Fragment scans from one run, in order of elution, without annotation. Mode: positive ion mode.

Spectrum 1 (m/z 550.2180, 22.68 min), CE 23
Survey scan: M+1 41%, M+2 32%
-----
347.913,60
246.106,67
202.066,100
120.966,56
-----

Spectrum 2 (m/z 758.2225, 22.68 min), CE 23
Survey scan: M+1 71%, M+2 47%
-----
503.107,65
429.089,58
415.036,40
359.028,43
355.070,45
299.062,100
281.051,29
239.095,23
221.084,16
184.073,34
-----

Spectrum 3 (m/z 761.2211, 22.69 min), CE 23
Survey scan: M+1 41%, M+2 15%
-----
300.062,4
299.061,4
185.077,5
184.073,100
-----

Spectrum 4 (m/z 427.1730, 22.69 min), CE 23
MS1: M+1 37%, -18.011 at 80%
-----
427.172,100
342.796,9
324.867,10
156.971,10
116.987,9
-----

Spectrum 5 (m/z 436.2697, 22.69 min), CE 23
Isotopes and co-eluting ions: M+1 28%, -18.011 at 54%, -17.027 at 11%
-----
334.675,100
182.804,88
163.069,93
111.050,92
-----

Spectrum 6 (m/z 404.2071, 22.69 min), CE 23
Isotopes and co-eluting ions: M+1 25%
-----
339.155,91
193.160,90
160.127,75
143.979,84
124.936,96
61.044,100
-----

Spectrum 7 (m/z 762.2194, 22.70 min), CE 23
-----
582.575,14
577.519,37
361.025,17
357.067,17
335.193,14
301.061,23
299.061,19
184.073,100
139.052,14
88.978,17
-----

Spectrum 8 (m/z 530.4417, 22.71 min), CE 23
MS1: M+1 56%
-----
260.238,81
213.802,94
199.897,100
178.221,76
168.838,85
92.121,77
90.878,91
-----

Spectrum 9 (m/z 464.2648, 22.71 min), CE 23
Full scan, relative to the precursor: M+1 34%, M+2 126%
-----
208.636,88
200.171,90
172.575,91
117.272,90
97.548,90
79.731,93
72.409,100
71.538,88
61.790,88
53.105,94
-----

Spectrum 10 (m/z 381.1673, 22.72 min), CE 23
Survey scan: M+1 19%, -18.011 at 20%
-----
381.167,100
224.264,4
152.960,5
116.901,4
-----

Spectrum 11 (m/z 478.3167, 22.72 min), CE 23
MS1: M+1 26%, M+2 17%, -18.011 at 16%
-----
342.332,100
228.047,94
187.932,89
164.920,100
117.008,94
81.965,90
79.883,84
78.042,90
-----

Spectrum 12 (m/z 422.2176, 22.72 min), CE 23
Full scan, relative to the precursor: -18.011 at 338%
-----
363.789,95
346.708,81
322.864,88
307.361,100
88.978,100
-----

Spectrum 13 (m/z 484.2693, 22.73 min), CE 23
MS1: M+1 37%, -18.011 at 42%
-----
484.275,100
402.480,27
320.859,27
284.169,27
207.249,31
202.066,47
141.910,28
101.055,29
99.121,37
62.933,29
-----

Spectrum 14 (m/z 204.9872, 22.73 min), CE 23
-----
204.987,100
182.959,17
93.005,14
89.124,13
-----

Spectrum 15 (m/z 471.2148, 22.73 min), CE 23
-----
471.214,100
422.520,17
413.995,14
358.838,15
356.758,14
159.816,14
-----

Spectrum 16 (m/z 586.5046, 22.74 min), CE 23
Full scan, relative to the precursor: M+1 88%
-----
511.629,78
287.546,75
170.095,84
146.200,73
130.717,82
124.943,100
106.758,91
92.177,77
80.603,81
63.334,77
-----

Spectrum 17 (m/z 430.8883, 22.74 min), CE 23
-----
361.027,100
360.028,58
215.871,28
200.802,30
195.977,34
-----

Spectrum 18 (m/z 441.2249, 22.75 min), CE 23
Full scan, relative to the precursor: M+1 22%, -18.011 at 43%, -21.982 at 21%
-----
441.224,100
307.060,3
292.073,3
53.905,3
-----

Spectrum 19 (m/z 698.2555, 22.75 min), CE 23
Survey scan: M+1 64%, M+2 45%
-----
544.034,47
369.123,64
295.103,100
239.095,75
225.043,45
-----

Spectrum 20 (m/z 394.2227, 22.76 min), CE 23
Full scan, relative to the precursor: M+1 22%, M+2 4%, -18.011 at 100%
-----
272.180,66
258.240,56
229.934,50
164.920,100
112.983,54
107.860,55
-----

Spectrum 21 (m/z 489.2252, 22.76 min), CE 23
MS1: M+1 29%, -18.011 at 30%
-----
489.225,100
418.995,8
268.981,5
245.785,5
55.001,5
-----

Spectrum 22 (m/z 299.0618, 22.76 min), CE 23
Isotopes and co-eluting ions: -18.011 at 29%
-----
299.061,100
294.759,63
281.052,60
225.127,83
-----

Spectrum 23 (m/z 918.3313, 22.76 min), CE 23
-----
780.966,41
440.134,41
327.656,41
325.113,100
315.775,48
270.255,45
-----

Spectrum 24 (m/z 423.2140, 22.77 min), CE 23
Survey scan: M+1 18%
-----
423.214,100
370.340,7
366.734,5
250.070,7
197.131,6
94.967,6
92.988,6
75.980,5
-----

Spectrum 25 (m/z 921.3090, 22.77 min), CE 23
-----
704.596,58
599.438,58
325.115,64
254.895,53
202.066,100
161.998,57
-----

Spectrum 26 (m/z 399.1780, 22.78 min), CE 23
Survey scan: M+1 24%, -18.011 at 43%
-----
399.178,100
352.381,1
337.972,2
245.087,1
237.912,1
219.176,1
202.122,1
130.946,1
-----

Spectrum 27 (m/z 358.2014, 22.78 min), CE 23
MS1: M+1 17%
-----
218.961,78
158.004,100
65.961,86
61.984,72
50.048,84
-----

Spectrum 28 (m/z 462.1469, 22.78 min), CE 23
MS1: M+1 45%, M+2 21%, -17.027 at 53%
-----
328.084,85
151.169,100
103.122,83
76.885,82
60.917,81
54.009,89
-----

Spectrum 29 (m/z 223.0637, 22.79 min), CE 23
-----
223.064,100
121.072,11
55.995,12
-----

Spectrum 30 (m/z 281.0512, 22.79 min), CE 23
-----
281.051,100
262.164,55
174.873,63
160.073,74
138.063,57
136.886,53
109.962,49
84.054,78
-----

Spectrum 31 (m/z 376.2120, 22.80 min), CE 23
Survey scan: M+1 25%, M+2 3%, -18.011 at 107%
-----
233.843,95
205.093,100
184.063,89
163.044,81
103.073,81
-----

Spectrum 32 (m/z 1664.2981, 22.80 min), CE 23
-----
1627.917,100
1090.078,85
854.865,79
617.222,82
527.701,81
396.546,83
255.075,77
212.630,78
193.216,82
180.282,84
-----

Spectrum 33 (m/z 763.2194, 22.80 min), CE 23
-----
577.519,100
488.727,55
164.921,79
156.556,49
126.261,47
96.636,45
-----

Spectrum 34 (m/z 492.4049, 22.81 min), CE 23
-----
171.002,84
122.892,83
100.109,100
88.978,88
85.020,91
63.940,75
-----

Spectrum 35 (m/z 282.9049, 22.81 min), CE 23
-----
73.883,100
57.963,96
-----

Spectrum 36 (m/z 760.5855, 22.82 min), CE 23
-----
760.584,28
505.105,31
431.088,20
417.036,14
357.067,15
301.059,29
300.063,16
299.062,40
281.051,21
184.073,100
-----

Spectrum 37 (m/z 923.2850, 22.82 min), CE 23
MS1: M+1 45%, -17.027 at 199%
-----
923.284,100
844.120,6
648.208,5
597.544,5
252.903,5
-----

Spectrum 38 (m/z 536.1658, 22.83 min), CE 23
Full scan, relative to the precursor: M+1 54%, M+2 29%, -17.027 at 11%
-----
503.109,49
495.758,15
424.265,22
415.038,19
330.185,17
314.324,19
299.062,100
281.051,23
167.881,16
75.061,18
-----

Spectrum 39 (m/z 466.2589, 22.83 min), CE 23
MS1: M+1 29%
-----
449.919,92
236.253,93
121.119,89
113.032,80
82.970,100
-----

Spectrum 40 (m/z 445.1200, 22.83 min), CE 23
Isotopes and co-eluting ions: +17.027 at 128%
-----
359.028,100
210.092,50
164.863,39
144.174,47
134.146,47
132.115,39
57.060,40
-----

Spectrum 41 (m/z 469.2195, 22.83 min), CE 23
-----
469.220,100
323.730,23
111.064,19
65.909,19
-----

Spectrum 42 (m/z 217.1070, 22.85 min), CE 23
-----
217.106,100
194.217,15
56.954,15
-----

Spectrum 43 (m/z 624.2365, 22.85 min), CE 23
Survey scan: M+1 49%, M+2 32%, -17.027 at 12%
-----
256.296,71
239.094,100
219.976,69
166.087,67
158.057,76
151.005,79
108.081,70
-----

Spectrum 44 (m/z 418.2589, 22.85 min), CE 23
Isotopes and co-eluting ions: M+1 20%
-----
386.833,82
368.269,100
351.982,90
350.009,97
265.945,98
134.046,96
88.978,89
-----

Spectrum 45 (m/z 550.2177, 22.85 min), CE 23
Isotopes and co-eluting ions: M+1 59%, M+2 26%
-----
373.300,57
264.318,60
202.066,100
196.656,62
192.298,55
134.713,52
106.669,57
72.837,62
-----

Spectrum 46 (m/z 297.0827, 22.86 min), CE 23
-----
174.032,74
88.978,100
84.992,67
-----

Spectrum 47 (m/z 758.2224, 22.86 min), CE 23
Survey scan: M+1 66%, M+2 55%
-----
503.108,52
429.089,58
415.037,42
359.029,31
355.070,44
299.062,100
281.051,29
239.094,20
221.084,15
184.073,10
-----

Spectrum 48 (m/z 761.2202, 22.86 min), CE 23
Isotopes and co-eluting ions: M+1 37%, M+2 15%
-----
506.107,20
432.087,22
431.085,19
430.092,24
355.071,17
301.059,21
300.062,30
299.062,32
281.051,18
184.073,100
-----

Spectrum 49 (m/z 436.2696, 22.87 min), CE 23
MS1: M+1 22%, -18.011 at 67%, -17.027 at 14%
-----
318.940,78
284.844,72
247.874,74
233.029,64
219.936,71
196.088,73
110.033,100
109.137,70
57.061,85
54.896,75
-----

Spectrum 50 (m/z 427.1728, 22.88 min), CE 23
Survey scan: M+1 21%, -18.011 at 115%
-----
427.174,100
168.931,13
127.976,12
101.908,13
75.916,11
69.897,12
68.893,13
-----

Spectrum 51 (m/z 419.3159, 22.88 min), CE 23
-----
400.981,95
241.819,100
229.203,92
101.889,100
-----

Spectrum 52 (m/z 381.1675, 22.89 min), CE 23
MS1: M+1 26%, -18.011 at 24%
-----
381.167,100
265.927,5
97.904,4
-----

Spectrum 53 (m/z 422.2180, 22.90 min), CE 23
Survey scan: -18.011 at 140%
-----
298.133,80
296.976,89
279.345,80
201.072,81
155.988,100
-----

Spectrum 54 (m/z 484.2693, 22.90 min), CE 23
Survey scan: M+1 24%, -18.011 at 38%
-----
484.276,100
442.908,33
381.790,36
323.198,32
310.744,42
302.263,34
258.045,35
187.094,34
148.834,42
124.150,32
-----

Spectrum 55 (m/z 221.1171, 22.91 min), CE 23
-----
221.117,100
122.143,7
90.977,16
87.952,7
52.070,6
-----

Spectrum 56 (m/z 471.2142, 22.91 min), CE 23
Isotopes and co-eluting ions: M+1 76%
-----
471.216,100
386.151,22
298.175,21
288.918,22
129.102,21
111.095,19
74.098,19
53.038,25
53.037,21
-----

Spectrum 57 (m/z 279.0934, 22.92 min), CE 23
-----
279.094,100
242.422,27
90.221,19
89.253,18
88.643,17
85.768,21
61.635,21
-----

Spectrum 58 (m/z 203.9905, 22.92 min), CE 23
-----
203.991,100
88.978,19
-----

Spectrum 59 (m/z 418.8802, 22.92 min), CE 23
-----
344.905,94
334.963,82
301.127,85
297.993,100
283.344,87
71.084,87
67.055,88
60.973,77
-----

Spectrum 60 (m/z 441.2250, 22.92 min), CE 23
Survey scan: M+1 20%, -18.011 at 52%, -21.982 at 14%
-----
441.224,100
375.853,4
356.307,3
349.766,3
242.174,3
91.907,3
72.990,4
-----

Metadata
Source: Homo sapiens
Instrument: Thermo Orbitrap Exploris 240
Study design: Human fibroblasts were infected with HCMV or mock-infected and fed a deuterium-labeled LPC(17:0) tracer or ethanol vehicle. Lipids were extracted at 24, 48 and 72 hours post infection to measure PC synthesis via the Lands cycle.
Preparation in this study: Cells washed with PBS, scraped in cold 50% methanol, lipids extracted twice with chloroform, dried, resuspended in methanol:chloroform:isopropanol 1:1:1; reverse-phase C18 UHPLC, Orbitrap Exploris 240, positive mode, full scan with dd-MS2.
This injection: treatment: mock infection; material: cultured fibroblast cells; strain: HFF-hTERT fibroblasts; time: 72 hours post infection
Dataset: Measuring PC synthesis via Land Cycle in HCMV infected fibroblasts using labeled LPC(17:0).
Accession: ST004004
